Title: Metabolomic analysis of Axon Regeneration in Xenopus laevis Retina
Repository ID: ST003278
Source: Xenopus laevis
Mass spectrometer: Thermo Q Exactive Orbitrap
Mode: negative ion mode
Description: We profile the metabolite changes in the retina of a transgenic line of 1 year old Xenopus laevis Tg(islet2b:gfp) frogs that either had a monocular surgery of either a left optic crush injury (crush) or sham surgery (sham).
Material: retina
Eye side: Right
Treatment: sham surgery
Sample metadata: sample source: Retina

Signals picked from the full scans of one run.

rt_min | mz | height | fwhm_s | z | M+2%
2.42 | 91.0104 | 4.8e3 | 14 | - | -
2.42 | 789.4415 | 4.8e3 | 19 | - | -
2.45 | 308.9982 | 4.5e3 | 21 | - | -
2.47 | 189.8576 | 8.2e4 | 5 | - | -
2.47 | 164.0041 | 7.3e4 | 4 | - | -
2.47 | 144.9909 | 6.4e4 | 20 | - | -
2.47 | 68.9944 | 5.7e4 | 4 | - | -
2.47 | 104.9527 | 9.8e3 | 26 | - | -
2.47 | 172.1053 | 7.0e3 | 17 | - | -
2.47 | 218.1297 | 6.5e3 | 20 | - | -
2.47 | 223.0023 | 5.4e3 | 26 | - | -
2.49 | 195.8048 | 4.6e3 | 9 | - | -
2.52 | 205.8395 | 1.1e5 | 4 | - | -
2.52 | 148.0066 | 1.1e5 | 4 | - | -
2.52 | 257.8196 | 1.0e5 | 4 | - | -
2.52 | 207.8365 | 1.0e5 | 4 | - | -
2.52 | 255.8225 | 1.0e5 | 4 | - | -
2.52 | 82.9707 | 9.7e4 | 8 | - | -
2.52 | 158.8460 | 9.3e4 | 3 | - | -
2.52 | 180.8992 | 8.7e4 | 4 | - | -
2.52 | 198.8081 | 8.6e4 | 7 | 1 | -
2.52 | 191.0000 | 8.3e4 | 22 | - | -
2.52 | 178.8150 | 7.8e4 | 4 | - | -
2.52 | 68.9945 | 7.7e4 | 16 | - | -
2.52 | 224.8035 | 7.7e4 | 4 | - | -
2.52 | 82.9529 | 7.7e4 | 9 | - | -
2.52 | 105.9593 | 7.6e4 | 8 | - | -
2.52 | 186.0015 | 7.5e4 | 4 | - | -
2.52 | 135.9701 | 7.5e4 | 4 | - | -
2.52 | 128.9587 | 7.3e4 | 4 | - | -
2.52 | 309.9589 | 7.3e4 | 4 | 1 | -
2.52 | 125.8981 | 7.2e4 | 7 | - | -
2.52 | 260.1409 | 7.2e4 | 4 | - | -
2.52 | 138.0047 | 7.1e4 | 7 | - | -
2.52 | 176.8168 | 7.0e4 | 4 | - | -
2.52 | 170.8703 | 7.0e4 | 4 | - | -
2.52 | 144.9910 | 6.9e4 | 4 | - | -
2.52 | 232.1092 | 6.8e4 | 4 | - | -
2.52 | 196.8110 | 6.7e4 | 6 | 1 | -
2.52 | 328.1285 | 6.6e4 | 4 | 1 | -
2.52 | 189.9312 | 6.6e4 | 4 | - | -
2.52 | 244.8069 | 6.4e4 | 16 | - | -
2.52 | 250.1119 | 6.1e4 | 4 | 1 | 29
2.52 | 178.9767 | 6.0e4 | 12 | - | -
2.52 | 336.0783 | 5.8e4 | 7 | 1 | -
2.52 | 222.0802 | 5.6e4 | 4 | - | -
2.52 | 246.8051 | 5.5e4 | 70 | - | -
2.52 | 300.0971 | 5.3e4 | 4 | 1 | -
2.52 | 248.9608 | 5.2e4 | 4 | - | -
2.52 | 180.8781 | 5.1e4 | 7 | - | -
2.52 | 172.8673 | 5.1e4 | 4 | - | -
2.52 | 118.0037 | 5.0e4 | 9 | - | -
2.52 | 418.0815 | 4.9e4 | 4 | - | -
2.52 | 166.8326 | 4.5e4 | 4 | - | -
2.52 | 594.3227 | 4.4e4 | 49 | - | -
2.52 | 146.9379 | 4.4e4 | 4 | - | -
2.52 | 206.0126 | 4.2e4 | 10 | - | -
2.52 | 144.8941 | 4.2e4 | 10 | - | -
2.52 | 107.9927 | 4.2e4 | 13 | - | -
2.52 | 314.1128 | 4.2e4 | 4 | 1 | -
2.52 | 236.0960 | 4.2e4 | 4 | 1 | 38
2.52 | 218.8170 | 4.2e4 | 8 | - | -
2.52 | 298.9433 | 4.0e4 | 26 | - | -
2.52 | 127.8964 | 3.8e4 | 7 | - | -
2.52 | 220.8141 | 3.7e4 | 9 | - | -
2.52 | 259.8166 | 3.7e4 | 4 | - | -
2.52 | 129.9749 | 3.4e4 | 4 | - | -
2.52 | 182.8963 | 3.4e4 | 5 | - | -
2.52 | 231.0711 | 3.4e4 | 4 | - | -
2.52 | 209.8335 | 3.4e4 | 4 | - | -
2.52 | 177.8649 | 3.0e4 | 83 | - | -
2.52 | 231.9318 | 2.9e4 | 4 | - | -
2.52 | 191.8548 | 2.8e4 | 4 | - | -
2.52 | 219.0906 | 2.7e4 | 4 | - | -
2.52 | 179.9023 | 2.7e4 | 4 | - | -
2.52 | 226.8015 | 2.7e4 | 12 | - | -
2.52 | 277.1311 | 2.4e4 | 4 | - | -
2.52 | 121.0033 | 2.4e4 | 12 | - | -
2.52 | 182.9881 | 2.4e4 | 4 | - | -
2.52 | 264.9349 | 2.2e4 | 5 | - | -
2.52 | 197.8028 | 2.2e4 | 4 | - | -
2.52 | 209.0615 | 2.2e4 | 4 | - | -
2.52 | 287.0784 | 2.2e4 | 4 | - | -
2.52 | 248.8025 | 2.1e4 | 15 | - | -
2.52 | 146.9075 | 2.1e4 | 12 | - | -
2.52 | 185.8653 | 2.1e4 | 4 | - | -
2.52 | 192.9286 | 1.9e4 | 4 | - | -
2.52 | 423.2082 | 1.8e4 | 5 | - | -
2.52 | 384.9362 | 1.7e4 | 6 | - | -
2.52 | 152.9247 | 1.7e4 | 6 | - | -
2.52 | 230.7664 | 1.7e4 | 5 | - | -
2.52 | 238.8583 | 1.7e4 | 7 | - | -
2.52 | 119.9460 | 1.6e4 | 7 | - | -
2.52 | 145.9409 | 1.5e4 | 7 | - | -
2.52 | 467.7159 | 1.5e4 | 8 | - | -
2.52 | 387.2309 | 1.5e4 | 6 | - | -
2.52 | 180.8117 | 1.4e4 | 5 | - | -
2.52 | 405.2050 | 1.4e4 | 4 | - | -
2.52 | 121.9121 | 1.4e4 | 24 | - | -
2.52 | 158.0716 | 1.4e4 | 12 | - | -
2.52 | 188.8610 | 1.3e4 | 4 | - | -
2.52 | 263.1154 | 1.3e4 | 4 | - | -
2.52 | 154.9229 | 1.3e4 | 4 | - | -
2.52 | 181.8994 | 1.3e4 | 5 | - | -
2.52 | 141.8672 | 1.3e4 | 7 | - | -
2.52 | 212.8345 | 1.3e4 | 8 | - | -
2.52 | 243.7554 | 1.3e4 | 4 | - | -
2.52 | 518.0751 | 1.2e4 | 4 | - | -
2.52 | 100.9039 | 1.2e4 | 13 | - | -
2.52 | 148.9057 | 1.2e4 | 13 | - | -
2.52 | 309.0670 | 1.1e4 | 7 | - | -
2.52 | 225.8972 | 1.1e4 | 13 | - | -
2.52 | 300.0317 | 1.1e4 | 6 | - | -
2.52 | 238.9318 | 1.1e4 | 6 | - | -
2.52 | 273.8276 | 1.1e4 | 5 | - | -
2.52 | 348.0106 | 1.0e4 | 16 | - | -
2.52 | 197.8894 | 1.0e4 | 7 | - | -
2.52 | 124.9541 | 1.0e4 | 5 | - | -
2.52 | 161.8646 | 1.0e4 | 7 | - | -
2.52 | 395.1761 | 1.0e4 | 4 | - | -
2.52 | 308.1716 | 9.7e3 | 5 | - | -
2.52 | 245.9476 | 9.6e3 | 17 | - | -
2.52 | 194.9239 | 9.5e3 | 5 | - | -
2.52 | 131.0353 | 9.2e3 | 8 | - | -
2.52 | 332.9226 | 9.2e3 | 8 | - | -
2.52 | 102.9010 | 9.2e3 | 8 | - | -
2.52 | 469.7132 | 9.0e3 | 7 | - | -
2.52 | 115.0026 | 8.9e3 | 13 | - | -
2.52 | 144.0558 | 8.9e3 | 21 | - | -
2.52 | 183.9198 | 8.8e3 | 10 | - | -
2.52 | 89.0232 | 8.6e3 | 12 | - | -
2.52 | 87.7185 | 8.0e3 | 18 | - | -
2.52 | 209.0040 | 7.9e3 | 48 | - | -
2.52 | 87.7154 | 7.8e3 | 14 | - | -
2.52 | 163.9074 | 7.6e3 | 34 | - | -
2.52 | 172.9406 | 7.4e3 | 16 | - | -
2.52 | 167.9004 | 7.2e3 | 31 | - | -
2.52 | 296.9977 | 6.7e3 | 16 | - | -
2.52 | 373.2152 | 6.5e3 | 44 | - | -
2.52 | 428.1221 | 5.8e3 | 6 | - | -
2.52 | 434.2397 | 5.7e3 | 23 | - | -
2.52 | 87.7205 | 5.5e3 | 7 | - | -
2.52 | 332.1234 | 5.4e3 | 20 | - | -
2.52 | 326.1881 | 5.3e3 | 7 | - | -
2.52 | 237.7954 | 5.1e3 | 38 | - | -
2.52 | 536.0656 | 5.1e3 | 7 | - | -
2.52 | 141.8934 | 5.0e3 | 22 | - | -
2.52 | 423.2230 | 5.0e3 | 40 | - | -
2.52 | 199.7990 | 4.7e3 | 7 | - | -
2.52 | 286.7412 | 4.6e3 | 6 | - | -
2.54 | 168.9887 | 7.8e4 | 40 | - | -
2.56 | 158.8701 | 1.5e4 | 10 | - | -
2.56 | 214.8328 | 8.7e3 | 12 | - | -
2.56 | 226.9783 | 5.4e3 | 34 | - | -
2.56 | 98.9478 | 4.4e3 | 13 | - | -
2.58 | 112.9820 | 1.7e4 | 8 | - | -
2.58 | 171.8311 | 7.3e3 | 9 | - | -
2.59 | 142.8957 | 4.7e4 | 4 | - | -
2.59 | 405.2048 | 1.3e4 | 4 | - | -
2.59 | 222.8298 | 7.2e3 | 14 | - | -
2.59 | 248.9734 | 7.0e3 | 24 | - | -
2.61 | 789.4546 | 7.9e3 | 12 | - | -
2.66 | 82.9707 | 1.1e5 | 9 | - | -
2.66 | 190.9279 | 8.9e4 | 3 | - | -
2.66 | 142.8957 | 5.1e4 | 8 | - | -
2.66 | 158.8459 | 3.7e4 | 4 | - | -
2.66 | 146.9377 | 1.9e4 | 4 | - | -
2.66 | 306.9669 | 1.5e4 | 5 | - | -
2.66 | 100.9027 | 7.9e3 | 43 | - | -
2.66 | 180.9230 | 6.0e3 | 29 | - | -
2.66 | 172.0472 | 5.7e3 | 10 | - | -
2.66 | 189.8918 | 4.8e3 | 23 | - | -
2.66 | 160.8684 | 4.7e3 | 27 | - | -
2.68 | 144.9909 | 8.1e4 | 10 | - | -
2.68 | 84.9500 | 3.0e4 | 13 | - | -
2.68 | 132.8641 | 2.6e4 | 16 | - | -
2.68 | 224.9825 | 7.7e3 | 4 | - | -
2.68 | 160.8671 | 7.5e3 | 31 | - | -
2.68 | 171.8314 | 6.7e3 | 6 | - | -
2.68 | 118.9914 | 5.3e3 | 14 | - | -
2.73 | 172.0835 | 9.2e4 | 10 | - | -
2.73 | 197.8025 | 1.4e4 | 4 | - | -
2.73 | 218.0879 | 1.3e4 | 19 | - | -
2.73 | 80.9731 | 1.1e4 | 13 | - | -
2.75 | 82.9707 | 1.1e5 | 5 | - | -
2.75 | 224.8034 | 4.0e4 | 6 | - | -
2.75 | 156.0559 | 3.7e4 | 6 | - | -
2.75 | 139.8960 | 9.9e3 | 65 | - | -
2.75 | 486.0687 | 8.6e3 | 13 | - | -
2.75 | 84.9894 | 6.8e3 | 45 | - | -
2.75 | 337.0815 | 6.4e3 | 12 | - | -
2.75 | 199.7996 | 6.3e3 | 8 | - | -
2.75 | 353.2126 | 4.7e3 | 7 | - | -
2.77 | 134.8599 | 1.3e4 | 6 | - | -
2.77 | 172.1473 | 1.0e4 | 5 | - | -
2.77 | 247.1282 | 6.5e3 | 13 | - | -
2.77 | 183.9197 | 5.1e3 | 12 | - | -
2.77 | 172.0995 | 4.9e3 | 8 | - | -
2.77 | 223.0835 | 4.8e3 | 9 | - | -
2.77 | 113.0016 | 4.7e3 | 9 | - | -
2.79 | 315.7346 | 7.2e3 | 8 | - | -
2.79 | 200.8714 | 5.7e3 | 35 | - | -
2.79 | 345.9829 | 5.4e3 | 32 | - | -
2.79 | 536.0655 | 4.4e3 | 13 | - | -
2.80 | 205.8394 | 9.2e4 | 8 | - | -
2.80 | 198.8080 | 8.2e4 | 6 | - | -
2.80 | 257.8194 | 8.1e4 | 8 | - | -
2.80 | 164.0041 | 7.8e4 | 8 | - | -
2.80 | 255.8223 | 7.4e4 | 8 | - | -
2.80 | 172.0904 | 7.1e4 | 7 | - | -
2.80 | 236.0870 | 7.1e4 | 8 | 1 | 14
2.80 | 68.9945 | 6.8e4 | 4 | - | -
2.80 | 196.8110 | 6.6e4 | 12 | - | -
2.80 | 144.9909 | 6.6e4 | 8 | - | -
2.80 | 178.8798 | 6.6e4 | 7 | - | -
2.80 | 158.8460 | 6.5e4 | 3 | - | -
2.80 | 180.8991 | 5.9e4 | 5 | - | -
2.80 | 186.0015 | 5.8e4 | 9 | - | -
2.80 | 328.1283 | 5.4e4 | 8 | - | -
2.80 | 142.8958 | 5.4e4 | 6 | - | -
2.80 | 135.9701 | 4.7e4 | 7 | - | -
2.80 | 180.9725 | 4.7e4 | 8 | - | -
2.80 | 170.8702 | 4.3e4 | 8 | - | -
2.80 | 176.8168 | 4.1e4 | 12 | - | -
2.80 | 300.0971 | 4.1e4 | 5 | - | -
2.80 | 189.9311 | 3.9e4 | 8 | - | -
2.80 | 138.0047 | 3.8e4 | 9 | - | -
2.80 | 128.9586 | 3.6e4 | 12 | - | -
2.80 | 172.8672 | 3.5e4 | 5 | - | -
2.80 | 441.6817 | 3.3e4 | 12 | - | -
2.80 | 439.6847 | 3.3e4 | 8 | - | -
2.80 | 418.0814 | 3.2e4 | 13 | - | -
2.80 | 166.8325 | 3.1e4 | 6 | - | -
2.80 | 161.8417 | 2.7e4 | 7 | - | -
2.80 | 231.0710 | 2.6e4 | 10 | - | -
2.80 | 248.9607 | 2.5e4 | 8 | - | -
2.80 | 191.8547 | 2.5e4 | 6 | - | -
2.80 | 146.9378 | 2.3e4 | 7 | - | -
2.80 | 197.8027 | 2.2e4 | 6 | - | -
2.80 | 321.1031 | 2.1e4 | 8 | - | -
2.80 | 259.8165 | 2.1e4 | 12 | - | -
2.80 | 163.8387 | 2.1e4 | 8 | - | -
2.80 | 231.9316 | 1.9e4 | 9 | - | -
2.80 | 287.0785 | 1.9e4 | 5 | - | -
2.80 | 214.8797 | 1.8e4 | 6 | - | -
2.80 | 179.9022 | 1.8e4 | 6 | - | -
2.80 | 368.0844 | 1.7e4 | 8 | - | -
2.80 | 423.2078 | 1.7e4 | 4 | - | -
2.80 | 263.1153 | 1.5e4 | 8 | - | -
2.80 | 249.0995 | 1.5e4 | 8 | - | -
2.80 | 318.0875 | 1.4e4 | 8 | - | -
2.80 | 129.9749 | 1.3e4 | 14 | - | -
2.80 | 467.7161 | 1.3e4 | 6 | - | -
2.80 | 172.0944 | 1.3e4 | 16 | - | -
2.80 | 185.8652 | 1.3e4 | 8 | - | -
2.80 | 595.3262 | 1.2e4 | 24 | - | -
2.80 | 498.2804 | 1.2e4 | 18 | - | -
2.80 | 192.9285 | 1.1e4 | 8 | - | -
2.80 | 92.9269 | 1.1e4 | 6 | - | -
2.80 | 258.9163 | 1.0e4 | 5 | - | -
2.80 | 264.9348 | 1.0e4 | 12 | - | -
2.80 | 126.8800 | 9.8e3 | 8 | - | -
2.80 | 384.1610 | 9.8e3 | 8 | - | -
2.80 | 172.1099 | 9.2e3 | 6 | - | -
2.80 | 131.0353 | 9.0e3 | 14 | - | -
2.80 | 145.9409 | 8.9e3 | 14 | - | -
2.80 | 188.8609 | 8.7e3 | 12 | - | -
2.80 | 252.0144 | 7.9e3 | 10 | - | -
2.80 | 409.1919 | 7.3e3 | 23 | - | -
2.80 | 445.6758 | 7.3e3 | 13 | - | -
2.80 | 188.9326 | 7.1e3 | 18 | - | -
2.80 | 308.1717 | 7.0e3 | 7 | - | -
2.80 | 156.8727 | 6.8e3 | 10 | - | -
2.80 | 315.1161 | 6.6e3 | 5 | - | -
2.80 | 350.0082 | 6.5e3 | 9 | - | -
2.80 | 428.1218 | 6.0e3 | 7 | - | -
2.80 | 170.9436 | 6.0e3 | 7 | - | -
2.80 | 203.8441 | 5.6e3 | 6 | - | -
2.80 | 110.9327 | 5.6e3 | 25 | - | -
2.80 | 472.0389 | 5.6e3 | 7 | - | -
2.80 | 174.8642 | 5.5e3 | 9 | - | -
2.80 | 275.8244 | 5.3e3 | 14 | - | -
2.80 | 94.0035 | 5.0e3 | 7 | - | -
2.80 | 425.2046 | 4.8e3 | 12 | - | -
2.80 | 132.0194 | 4.8e3 | 12 | - | -
2.80 | 465.7192 | 4.7e3 | 5 | - | -
2.80 | 310.9620 | 4.5e3 | 9 | - | -
2.80 | 238.9319 | 4.5e3 | 9 | - | -
2.82 | 84.9500 | 6.5e4 | 13 | - | -
2.82 | 178.9767 | 5.7e4 | 14 | - | -
2.82 | 336.0783 | 5.3e4 | 8 | - | -
2.82 | 107.9927 | 4.6e4 | 9 | - | -
2.82 | 246.1249 | 3.6e4 | 10 | - | -
2.82 | 118.0135 | 2.3e4 | 4 | - | -
2.82 | 102.9557 | 2.3e4 | 5 | - | -
2.82 | 298.0967 | 1.4e4 | 9 | - | -
2.82 | 484.2645 | 1.3e4 | 20 | - | -
2.82 | 436.0718 | 1.3e4 | 8 | - | -
2.82 | 789.4320 | 9.5e3 | 14 | - | -
2.82 | 87.7158 | 9.1e3 | 7 | - | -
2.82 | 395.1762 | 7.1e3 | 8 | - | -
2.82 | 273.8276 | 6.4e3 | 6 | - | -
2.82 | 219.8552 | 5.6e3 | 6 | - | -
2.82 | 322.7493 | 4.9e3 | 9 | - | -
2.82 | 87.7168 | 4.8e3 | 40 | - | -
2.82 | 240.9941 | 4.7e3 | 6 | - | -
2.89 | 135.9701 | 2.8e4 | 8 | - | -
2.91 | 171.8311 | 7.2e3 | 6 | - | -
2.96 | 139.0010 | 1.0e5 | 15 | - | -
2.96 | 164.8353 | 9.7e4 | 5 | - | -
2.96 | 159.8687 | 6.7e4 | 13 | - | -
2.96 | 189.8575 | 5.5e4 | 3 | - | -
2.96 | 105.9593 | 4.1e4 | 12 | - | -
2.96 | 132.8682 | 3.2e4 | 4 | - | -
2.96 | 132.8698 | 1.6e4 | 4 | - | -
2.96 | 199.7993 | 5.5e3 | 8 | - | -
2.96 | 218.0875 | 4.7e3 | 5 | - | -
2.98 | 68.9944 | 6.8e4 | 18 | - | -
2.98 | 194.9882 | 6.3e4 | 60 | - | -
2.98 | 258.9849 | 3.6e4 | 94 | - | -
2.98 | 312.9732 | 2.2e4 | 40 | - | -
2.98 | 80.9731 | 1.1e4 | 9 | - | -
2.98 | 224.9826 | 8.1e3 | 19 | - | -
2.98 | 504.7115 | 6.1e3 | 27 | - | -
3.01 | 84.9499 | 6.3e4 | 7 | - | -
3.01 | 142.8957 | 3.3e4 | 8 | - | -
3.07 | 224.8034 | 3.3e4 | 7 | - | -
3.07 | 155.9698 | 2.2e4 | 6 | - | -
3.07 | 105.0182 | 1.6e4 | 9 | - | -
3.07 | 131.0353 | 8.9e3 | 14 | - | -
3.07 | 172.1476 | 8.5e3 | 4 | - | -
3.07 | 87.7144 | 6.2e3 | 25 | - | -
3.07 | 90.0086 | 5.0e3 | 31 | - | -
3.08 | 160.8417 | 1.0e5 | 4 | - | -
3.14 | 82.9707 | 1.0e5 | 12 | - | -
3.14 | 189.9312 | 3.8e4 | 3 | - | -
3.14 | 172.1475 | 1.5e4 | 6 | - | -
3.14 | 172.0616 | 1.3e4 | 12 | - | -
3.14 | 248.9734 | 8.5e3 | 6 | - | -
3.14 | 311.9559 | 5.2e3 | 15 | - | -
3.15 | 159.8687 | 9.1e4 | 5 | - | -
3.15 | 172.0831 | 8.7e4 | 9 | - | -
3.15 | 172.0905 | 7.6e4 | 14 | - | -
3.15 | 186.0015 | 6.0e4 | 7 | - | -
3.15 | 135.9701 | 4.9e4 | 6 | - | -
3.15 | 180.9726 | 4.7e4 | 4 | - | -
3.15 | 164.0041 | 4.6e4 | 9 | - | -
3.15 | 224.8035 | 4.6e4 | 4 | - | -
3.15 | 128.9587 | 4.4e4 | 5 | - | -
3.15 | 172.0816 | 3.2e4 | 14 | - | -
3.15 | 129.9749 | 1.5e4 | 3 | - | -
3.15 | 171.8704 | 1.2e4 | 4 | - | -
3.15 | 172.0784 | 1.1e4 | 8 | - | -
3.15 | 288.0880 | 1.1e4 | 4 | - | -
3.15 | 486.0688 | 8.3e3 | 8 | - | -
3.15 | 131.0354 | 8.3e3 | 5 | - | -
3.15 | 146.8911 | 7.7e3 | 5 | - | -
3.15 | 419.0848 | 7.2e3 | 30 | - | -
3.15 | 163.9074 | 7.1e3 | 26 | - | -
3.15 | 473.7074 | 6.9e3 | 6 | - | -
3.15 | 204.9438 | 6.9e3 | 4 | - | -
3.15 | 267.7483 | 6.9e3 | 4 | - | -
3.15 | 171.8314 | 5.1e3 | 15 | - | -
3.17 | 339.2335 | 1.6e4 | 5 | - | -
3.17 | 172.0260 | 1.2e4 | 4 | - | -
3.17 | 208.0699 | 7.9e3 | 9 | - | -
3.17 | 237.0898 | 7.0e3 | 5 | - | -
3.17 | 174.8643 | 5.0e3 | 6 | - | -
3.17 | 87.7179 | 4.9e3 | 8 | - | -
3.19 | 87.7159 | 8.1e3 | 7 | - | -
3.22 | 68.9944 | 7.7e4 | 7 | - | -
3.24 | 433.2365 | 1.5e4 | 5 | - | -
3.24 | 180.8118 | 1.3e4 | 5 | - | -
3.24 | 405.2051 | 1.1e4 | 13 | - | -
3.24 | 789.4626 | 1.1e4 | 14 | - | -
3.24 | 238.8583 | 1.0e4 | 16 | - | -
3.24 | 254.0123 | 8.9e3 | 7 | - | -
3.24 | 190.9968 | 7.1e3 | 16 | - | -
3.24 | 210.8237 | 6.0e3 | 14 | - | -
3.24 | 87.7155 | 6.0e3 | 32 | - | -
3.26 | 345.1839 | 1.2e5 | 5 | 1 | -
3.26 | 180.8992 | 1.1e5 | 6 | - | -
3.26 | 128.9587 | 9.1e4 | 5 | - | -
3.26 | 441.6819 | 9.0e4 | 4 | - | -
3.26 | 439.6849 | 7.9e4 | 4 | - | -
3.26 | 232.1092 | 7.2e4 | 5 | 1 | -
3.26 | 135.9701 | 7.1e4 | 5 | - | -
3.26 | 260.1408 | 6.9e4 | 5 | 1 | -
3.26 | 246.1250 | 6.9e4 | 6 | 1 | -
3.26 | 178.8799 | 6.8e4 | 7 | - | -
3.26 | 180.9727 | 6.7e4 | 4 | - | -
3.26 | 336.0783 | 6.6e4 | 8 | 1 | -
3.26 | 189.9312 | 6.5e4 | 5 | - | -
3.26 | 176.8168 | 6.0e4 | 5 | - | -
3.26 | 328.1284 | 5.9e4 | 6 | 1 | -
3.26 | 300.0972 | 5.9e4 | 6 | - | -
3.26 | 309.9588 | 5.8e4 | 5 | - | -
3.26 | 105.9594 | 5.8e4 | 5 | - | -
3.26 | 172.8673 | 5.7e4 | 5 | - | -
3.26 | 443.6789 | 5.6e4 | 4 | - | -
